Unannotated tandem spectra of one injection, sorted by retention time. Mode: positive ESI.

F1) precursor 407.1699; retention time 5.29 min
109.0649 48
241.1230 46
255.1376 43
283.1332 62
329.1393 46
343.1544 41
361.1635 43
371.1507 54
375.1526 41
389.1623 100

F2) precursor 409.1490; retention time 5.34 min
239.1068 21
285.1129 27
313.1065 19
317.1402 19
327.1222 20
327.1599 24
331.1179 20
391.1379 20
391.1833 26
409.1462 100

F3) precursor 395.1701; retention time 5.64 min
243.1391 58
253.1220 64
271.1321 79
299.1276 72
313.1437 78
317.1394 80
331.1548 74
349.1652 74
359.1492 76
377.1599 100

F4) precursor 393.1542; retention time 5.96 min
227.1068 18
269.1176 20
269.1535 17
283.1335 19
329.1389 26
329.1758 21
357.1702 25
375.1444 22
375.1812 18
393.1502 100

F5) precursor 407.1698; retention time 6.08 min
135.0805 18
173.0966 17
283.1334 21
287.1279 16
297.1483 16
325.1432 18
329.1385 25
343.1537 28
389.1612 22
407.1748 100

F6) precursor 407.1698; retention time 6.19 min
119.0854 15
241.1225 16
283.1337 14
311.1283 16
329.1391 25
343.1536 21
361.1651 20
389.1571 34
389.2001 16
407.1744 100

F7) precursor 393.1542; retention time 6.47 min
269.1176 22
269.1539 18
297.1493 18
301.1436 18
315.1226 22
315.1595 20
329.1384 18
329.1747 24
375.1829 30
393.1506 100

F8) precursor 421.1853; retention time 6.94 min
223.1123 69
241.1224 82
283.1323 72
297.1483 76
315.1597 76
325.1434 100
343.1545 81
357.1709 75
385.1623 98
403.1732 93

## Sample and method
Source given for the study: environmental samples
MS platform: Q Exactive
Study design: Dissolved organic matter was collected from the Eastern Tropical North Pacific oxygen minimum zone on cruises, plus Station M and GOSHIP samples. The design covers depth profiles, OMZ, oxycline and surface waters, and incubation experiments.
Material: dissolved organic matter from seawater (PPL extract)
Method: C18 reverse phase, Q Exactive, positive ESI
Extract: solid phase extraction (PPL), methanol
Data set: Lab ETNP 2017 and 2018
